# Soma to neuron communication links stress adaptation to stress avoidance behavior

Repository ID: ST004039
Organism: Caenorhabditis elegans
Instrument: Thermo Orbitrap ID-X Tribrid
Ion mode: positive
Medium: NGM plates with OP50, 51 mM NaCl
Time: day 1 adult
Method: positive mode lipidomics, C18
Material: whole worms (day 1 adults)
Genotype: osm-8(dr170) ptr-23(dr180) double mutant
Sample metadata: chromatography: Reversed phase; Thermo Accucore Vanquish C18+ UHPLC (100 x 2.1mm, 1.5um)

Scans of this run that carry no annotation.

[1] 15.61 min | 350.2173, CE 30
mz <- c(53.6115, 110.0680, 151.0130, 183.4237)
intensity <- c(10000, 9028, 8418, 9463)

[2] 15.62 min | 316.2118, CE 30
mz <- c(57.1899, 77.8854, 81.4347, 88.1118, 111.2722, 125.3905, 316.2077)
intensity <- c(7056, 7646, 7871, 10000, 9004, 8115, 9570)

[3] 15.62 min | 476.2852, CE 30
mz <- c(59.0603, 88.1121, 143.1048, 244.8194, 354.1098, 390.8484)
intensity <- c(6680, 10000, 5200, 6060, 5830, 6143)

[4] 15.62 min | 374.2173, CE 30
mz <- c(59.0604, 74.0967, 86.9272, 88.1116)
intensity <- c(7935, 6616, 4690, 10000)

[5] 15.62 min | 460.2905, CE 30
mz <- c(59.0603, 88.1118, 102.1281, 119.0854, 159.0645, 285.7649, 383.3143)
intensity <- c(5293, 9116, 5889, 10000, 8926, 3455, 4409)

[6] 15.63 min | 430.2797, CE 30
mz <- c(88.1122, 102.1270, 151.8087, 242.8107)
intensity <- c(10000, 4443, 3047, 3086)

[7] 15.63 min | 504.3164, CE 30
mz <- c(55.5062, 59.0603, 88.1121, 88.2826, 210.4441, 465.6803)
intensity <- c(3777, 4309, 10000, 3054, 3408, 3582)

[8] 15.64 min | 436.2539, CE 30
mz <- c(71.0854, 82.9960, 90.0450, 149.0231, 167.0342)
intensity <- c(1559, 735, 784, 10000, 2847)

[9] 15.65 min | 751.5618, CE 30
mz <- c(88.1118, 89.1152, 145.0709, 164.0087, 506.2019, 584.8892)
intensity <- c(10000, 1453, 654, 1127, 654, 673)

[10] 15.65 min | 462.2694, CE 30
mz <- c(53.2625, 58.5580, 88.1122, 97.0645, 102.1276)
intensity <- c(3359, 3113, 10000, 3325, 6729)

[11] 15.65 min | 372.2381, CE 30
mz <- c(88.1118, 160.6960, 190.8637, 216.4750)
intensity <- c(10000, 1807, 1978, 1774)

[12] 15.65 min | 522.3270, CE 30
mz <- c(88.1119, 89.0966, 99.0450, 177.1945, 448.1677, 513.1622)
intensity <- c(10000, 5239, 4880, 5137, 5210, 5215)

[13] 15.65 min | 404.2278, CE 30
mz <- c(74.0965, 88.1119, 115.0752, 177.9897)
intensity <- c(3826, 10000, 2688, 2480)

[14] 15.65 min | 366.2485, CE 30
mz <- c(50.9589, 97.0645, 103.9785, 284.2976)
intensity <- c(5415, 6187, 5269, 10000)

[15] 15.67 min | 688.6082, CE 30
mz <- c(89.0598, 115.9848, 133.0860, 543.4879)
intensity <- c(9639, 3767, 10000, 3792)

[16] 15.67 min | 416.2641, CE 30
mz <- c(88.1120, 138.1744, 209.2582, 233.1044, 258.8486, 296.9765, 387.8980)
intensity <- c(10000, 2612, 2729, 2397, 3230, 2686, 2673)

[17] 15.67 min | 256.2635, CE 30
mz <- c(111.0798, 160.9526, 233.8458, 242.1653, 256.2631)
intensity <- c(1436, 1348, 1241, 1357, 10000)

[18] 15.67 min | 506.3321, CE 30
mz <- c(59.0604, 88.1119, 97.0644, 100.8500, 102.1286, 197.0137, 221.8874, 462.2359)
intensity <- c(3059, 10000, 3184, 3276, 3394, 2808, 3345, 3167)

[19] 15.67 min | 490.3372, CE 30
mz <- c(59.0603, 88.1119, 134.9713, 141.0295)
intensity <- c(5928, 10000, 2742, 2991)

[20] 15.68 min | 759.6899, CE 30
mz <- c(184.0731, 185.0774, 618.5526)
intensity <- c(10000, 597, 1580)

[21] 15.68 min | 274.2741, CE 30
mz <- c(52.9008, 113.0601, 221.1163, 239.1267, 274.2724)
intensity <- c(1298, 1543, 1443, 1499, 10000)

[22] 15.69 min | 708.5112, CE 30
mz <- c(88.1125, 244.7791, 439.2027, 495.2670, 496.2698, 551.3284, 552.3299, 607.3915, 608.3954, 663.4553)
intensity <- c(669, 551, 2037, 9014, 862, 10000, 1190, 7231, 659, 3181)

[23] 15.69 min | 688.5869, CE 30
mz <- c(89.0598, 100.1557, 104.5820, 133.0858, 139.7751, 154.7489)
intensity <- c(9038, 2949, 3977, 10000, 2856, 3745)

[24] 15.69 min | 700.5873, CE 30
mz <- c(82.9987, 102.0034, 104.8834, 381.3032)
intensity <- c(8862, 7676, 8257, 10000)

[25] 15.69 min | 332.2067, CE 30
mz <- c(88.1122, 93.2734, 203.6055)
intensity <- c(10000, 7578, 7017)

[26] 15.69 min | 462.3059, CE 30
mz <- c(59.0604, 73.0787, 88.1119, 102.1276, 112.1303)
intensity <- c(4944, 3206, 10000, 9077, 3564)

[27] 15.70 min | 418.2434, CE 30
mz <- c(59.0602, 74.0964, 88.1120, 103.8867, 122.1401, 367.3229)
intensity <- c(3792, 4658, 10000, 3247, 3601, 3193)

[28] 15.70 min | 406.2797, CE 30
mz <- c(56.8349, 62.5102, 71.1525, 88.1120, 91.4953, 92.8110, 135.3727, 168.7191, 335.0723)
intensity <- c(4824, 4407, 5122, 10000, 4468, 4487, 4946, 4578, 5083)

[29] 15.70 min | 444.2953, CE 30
mz <- c(59.0604, 67.9640, 88.1118, 102.1279, 125.0022)
intensity <- c(5649, 4238, 10000, 5542, 4438)

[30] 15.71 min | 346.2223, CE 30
mz <- c(317.7824)
intensity <- c(10000)

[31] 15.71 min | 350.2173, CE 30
mz <- c(73.2983, 89.6867, 112.1615, 129.1050, 150.2194, 214.6954, 229.4610, 249.7744)
intensity <- c(9585, 10000, 8306, 8872, 9067, 8560, 7847, 9614)

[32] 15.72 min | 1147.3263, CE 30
mz <- c(130.9989, 267.0013, 285.0068, 299.0623, 341.0182, 355.0694, 356.0704, 357.0676, 359.0287, 790.5894)
intensity <- c(1620, 2328, 1782, 3054, 2937, 10000, 2866, 2932, 5347, 1692)

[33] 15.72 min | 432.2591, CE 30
mz <- c(54.4857, 88.1120, 135.3006, 159.0648, 241.9448, 416.5577)
intensity <- c(1815, 10000, 1510, 1862, 1575, 1582)

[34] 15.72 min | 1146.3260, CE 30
mz <- c(149.0453, 225.0424, 281.0511, 285.0089, 299.0625, 341.0193, 355.0684, 359.0302, 468.7267, 525.5379, 609.9919)
intensity <- c(1455, 1431, 2898, 3872, 3125, 2920, 10000, 5996, 1432, 1281, 1486)

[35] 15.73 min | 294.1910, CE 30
mz <- c(62.6041, 66.6711, 96.4502, 122.6112, 157.3442, 252.3457)
intensity <- c(10000, 9141, 9043, 9092, 9780, 7939)

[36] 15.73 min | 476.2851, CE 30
mz <- c(59.0602, 88.1125, 131.9900, 233.8965, 295.2001, 370.2777)
intensity <- c(10000, 6807, 4639, 4299, 4248, 5166)

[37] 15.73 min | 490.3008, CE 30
mz <- c(59.0603, 88.1118, 97.0656, 99.0440, 102.1277, 179.8757, 288.3566)
intensity <- c(4094, 10000, 2717, 3374, 4172, 3101, 2820)

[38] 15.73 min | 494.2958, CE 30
mz <- c(59.0604, 61.9790, 102.1280)
intensity <- c(10000, 6661, 8976)

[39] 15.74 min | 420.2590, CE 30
mz <- c(125.1632, 237.1252, 299.0597, 334.8636)
intensity <- c(10000, 9204, 9897, 8760)

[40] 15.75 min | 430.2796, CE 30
mz <- c(75.0368, 88.1118, 118.8766, 423.7626)
intensity <- c(6060, 10000, 4819, 5825)

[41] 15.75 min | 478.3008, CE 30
mz <- c(59.0601, 69.0375, 88.1118, 176.8292)
intensity <- c(740, 612, 10000, 577)

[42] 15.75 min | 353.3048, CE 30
mz <- c(52.4302, 67.6986, 69.0696, 91.9119, 109.1003, 161.4940)
intensity <- c(8369, 7725, 7822, 8145, 10000, 7749)

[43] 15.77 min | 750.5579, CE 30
mz <- c(88.1118, 189.1849, 608.5654, 609.5618)
intensity <- c(10000, 432, 892, 714)

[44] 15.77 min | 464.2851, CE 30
mz <- c(59.9421, 74.0964, 102.1277, 126.8428, 128.8325, 267.8167, 312.1864)
intensity <- c(4971, 10000, 4446, 3967, 3892, 4287, 4160)

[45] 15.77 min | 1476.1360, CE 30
mz <- c(589.5551, 590.5616, 605.5502, 606.5529)
intensity <- c(8750, 823, 10000, 1059)

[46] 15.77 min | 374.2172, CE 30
mz <- c(59.0605, 69.9604, 88.1122, 144.0217, 282.8394)
intensity <- c(4658, 4302, 10000, 3657, 4402)

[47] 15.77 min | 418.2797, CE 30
mz <- c(52.0008, 59.0603, 88.1124, 102.1274, 113.0588)
intensity <- c(5806, 6758, 10000, 5850, 6558)

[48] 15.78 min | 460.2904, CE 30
mz <- c(59.0602, 88.1118, 102.1274, 150.9005, 159.0652, 348.9732, 383.3174)
intensity <- c(4827, 4988, 3340, 3640, 10000, 3474, 6069)

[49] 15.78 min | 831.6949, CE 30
mz <- c(102.1273, 184.0733, 297.9094, 360.6638, 589.5599)
intensity <- c(10000, 1859, 1125, 1061, 2954)

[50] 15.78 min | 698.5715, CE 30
mz <- c(82.9698, 124.1192, 184.0715, 211.2639)
intensity <- c(8691, 9463, 10000, 9116)

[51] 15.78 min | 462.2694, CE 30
mz <- c(62.9221, 87.0851, 88.1121, 99.0444, 102.1274, 124.0831, 126.9674, 169.0863, 300.8291)
intensity <- c(4297, 3384, 10000, 4280, 4241, 3604, 3191, 4714, 4072)

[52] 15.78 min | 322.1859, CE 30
mz <- c(51.0530, 139.0757, 180.5658, 181.3787, 194.6298, 300.8116)
intensity <- c(9272, 10000, 8325, 9443, 7153, 8867)

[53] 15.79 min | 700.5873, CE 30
mz <- c(73.9546, 77.9842, 108.9782, 120.8574, 144.1797, 163.0719)
intensity <- c(8540, 8330, 7432, 10000, 8379, 7715)

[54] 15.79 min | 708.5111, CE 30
mz <- c(409.2987, 439.2010, 495.2662, 496.2724, 551.3282, 607.3931, 608.3940, 663.4551)
intensity <- c(787, 989, 9067, 739, 10000, 7656, 1693, 3240)

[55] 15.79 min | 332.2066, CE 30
mz <- c(61.7654, 67.4465, 69.0927, 76.8431, 76.8502, 88.3464, 90.8689, 98.6462)
intensity <- c(9414, 8574, 8740, 9160, 9028, 8726, 10000, 8354)

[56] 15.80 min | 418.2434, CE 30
mz <- c(50.0393, 74.0963, 79.9329, 99.0441, 308.9134)
intensity <- c(7114, 8936, 7759, 10000, 6318)

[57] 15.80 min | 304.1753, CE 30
mz <- c(79.3946, 103.9352, 115.1160, 155.5084, 271.2377)
intensity <- c(7930, 10000, 8374, 8721, 8916)

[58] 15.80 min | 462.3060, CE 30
mz <- c(88.1116, 102.1269, 383.9699, 422.1062)
intensity <- c(10000, 6899, 5352, 5532)

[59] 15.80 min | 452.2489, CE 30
mz <- c(59.8340, 73.3815, 83.5581, 89.0598, 97.0643, 99.6282, 133.0859)
intensity <- c(4158, 4053, 3962, 6074, 4653, 4592, 10000)

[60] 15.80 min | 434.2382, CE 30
mz <- c(55.5827, 59.0604, 79.6550, 88.1118, 102.5366, 129.5480, 147.5694, 233.0234)
intensity <- c(5625, 6592, 4854, 10000, 4697, 4453, 5757, 5703)

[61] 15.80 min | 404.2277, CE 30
mz <- c(69.0872, 73.9540, 88.1121, 89.7492, 192.2532, 268.4857)
intensity <- c(5469, 5112, 10000, 6772, 5938, 5791)

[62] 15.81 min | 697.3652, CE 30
mz <- c(123.1026, 174.7361, 305.6989)
intensity <- c(8516, 8809, 10000)

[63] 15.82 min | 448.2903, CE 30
mz <- c(59.0604, 88.1118, 99.0443, 118.9614)
intensity <- c(2581, 10000, 1665, 1819)
